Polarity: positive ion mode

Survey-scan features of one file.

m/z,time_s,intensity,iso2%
640.041,197,3.8e3,-
257.979,197,3.7e3,-
480.535,197,4.7e3,-
480.283,197,4.7e3,-
793.430,197,3.9e3,-
203.064,198,9.0e3,-
550.629,198,1.1e4,-
315.079,198,3.6e3,-
649.326,198,3.3e3,-
406.653,198,8.2e3,-
471.942,198,6.9e3,-
736.382,198,4.3e3,-
236.999,198,4.2e3,-
910.051,199,4.3e3,-
273.955,199,4.0e3,-
634.997,199,4.0e3,-
666.855,199,9.7e3,-
285.131,199,9.2e3,-
909.827,199,4.6e3,-
712.371,199,4.1e3,-
906.098,199,6.1e3,-
996.508,199,5.8e3,-
940.520,199,4.2e3,-
714.175,199,3.4e3,-
769.611,200,2.0e4,-
939.738,200,1.9e4,-
940.184,200,1.6e4,-
185.114,200,1.3e4,-
772.693,200,7.1e3,-
664.747,200,7.0e3,-
769.791,200,6.5e3,-
848.265,200,6.0e3,-
906.187,200,5.8e3,-
713.952,200,5.6e3,-
996.305,200,5.5e3,-
771.421,200,4.1e3,-
755.858,200,4.0e3,-
803.069,200,3.6e3,-
830.595,200,1.2e4,-
906.007,200,8.1e3,-
